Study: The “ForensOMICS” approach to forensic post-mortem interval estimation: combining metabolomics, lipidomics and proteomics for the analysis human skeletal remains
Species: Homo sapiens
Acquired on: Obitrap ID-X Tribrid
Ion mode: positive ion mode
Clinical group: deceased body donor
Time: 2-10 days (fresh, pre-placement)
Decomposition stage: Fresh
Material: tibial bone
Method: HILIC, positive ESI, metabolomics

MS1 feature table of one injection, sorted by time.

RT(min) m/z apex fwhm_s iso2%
5.23 174.123 2.1e5 6 -
5.23 271.139 1.7e5 8 -
5.23 293.121 1.5e5 8 -
5.23 665.795 6.1e4 4 -
5.24 151.144 1.3e5 5 -
5.24 173.460 1.2e5 5 -
5.24 204.122 1.1e5 5 -
5.24 821.569 1.1e5 11 -
5.24 289.046 1.0e5 6 -
5.24 253.129 7.9e4 6 -
5.24 602.943 5.4e4 12 -
5.25 235.201 2.5e5 6 -
5.25 592.753 1.8e5 11 -
5.25 727.024 1.6e5 2 -
5.25 607.094 1.1e5 8 -
5.25 523.335 1.1e5 8 -
5.25 596.711 9.0e4 14 -
5.25 538.344 8.3e4 22 -
5.25 625.728 6.7e4 5 -
5.25 789.611 6.2e4 13 -
5.25 685.564 6.2e4 47 -
5.25 710.447 5.7e4 20 -
5.25 624.956 5.6e4 9 -
5.25 539.717 5.5e4 11 -
5.25 511.828 5.5e4 8 -
5.25 569.068 5.5e4 14 -
5.25 924.642 5.4e4 5 -
5.28 160.133 4.0e5 6 -
5.29 173.092 2.4e5 6 -
5.29 713.008 5.8e4 38 -
5.30 775.483 1.1e5 11 -
5.31 305.156 8.0e4 8 -
5.31 349.183 7.3e4 3 -
5.31 226.079 6.0e4 10 -
5.32 793.063 6.9e4 14 -
5.33 214.118 2.2e5 6 -
5.37 721.505 8.3e4 7 -
5.37 337.147 7.7e4 7 -
5.37 483.187 7.0e4 9 -
5.37 492.377 5.6e4 8 -
5.38 247.143 2.5e5 5 -
5.38 863.535 7.2e4 10 -
5.39 121.064 7.3e4 5 -
5.39 201.134 5.6e4 5 -
5.40 553.020 6.7e4 16 -
5.40 126.055 3.5e5 9 -
5.41 323.132 5.9e4 5 -
5.41 508.994 5.5e4 4 -
5.42 797.497 1.1e5 3 -
5.42 945.649 7.5e4 5 -
5.43 105.104 3.6e5 3 -
5.43 923.637 7.0e4 15 -
5.43 757.034 7.0e4 3 -
5.43 298.139 6.0e4 7 -
5.44 453.785 9.2e4 4 -
5.45 103.808 2.8e5 5 -
5.45 104.406 2.5e5 6 -
5.45 243.183 6.8e4 6 -
5.46 207.206 3.5e5 5 -
5.47 646.468 3.7e5 3 -
5.47 948.718 3.6e5 3 -
5.47 505.890 3.4e5 3 -
5.47 731.457 3.3e5 4 -
5.47 816.639 3.1e5 4 -
5.47 304.299 3.1e5 5 -
5.47 797.997 3.1e5 5 -
5.47 652.411 3.0e5 3 -
5.47 992.743 2.8e5 6 -
5.47 712.507 2.8e5 4 -
5.47 687.932 2.5e5 7 -
5.47 537.676 2.5e5 3 -
5.47 727.024 2.4e5 3 -
5.47 822.070 2.3e5 4 -
5.47 173.462 2.2e5 4 -
5.47 528.405 2.1e5 9 -
5.47 709.946 2.1e5 6 -
5.47 744.583 2.1e5 5 -
5.47 638.971 2.1e5 3 -
5.47 836.587 2.0e5 6 -
5.47 728.587 2.0e5 9 -
5.47 920.686 1.9e5 6 -
5.47 749.038 1.9e5 6 -
5.47 636.444 1.8e5 3 -
5.47 771.049 1.7e5 3 -
5.47 640.535 1.7e5 6 -
5.47 426.234 1.6e5 6 -
5.47 567.361 1.6e5 16 -
5.47 740.463 1.5e5 3 -
5.49 279.092 4.1e5 3 -
5.49 364.159 3.6e5 6 -
5.49 860.665 3.3e5 3 -
5.49 508.325 3.2e5 5 -
5.49 602.441 2.8e5 5 -
5.49 568.399 2.3e5 5 -
5.49 200.236 2.3e5 2 -
5.49 146.980 2.1e5 7 -
5.50 103.806 1.6e5 6 -
5.50 104.408 1.4e5 6 -
5.50 448.216 8.1e4 8 -
5.52 342.177 1.5e5 7 -
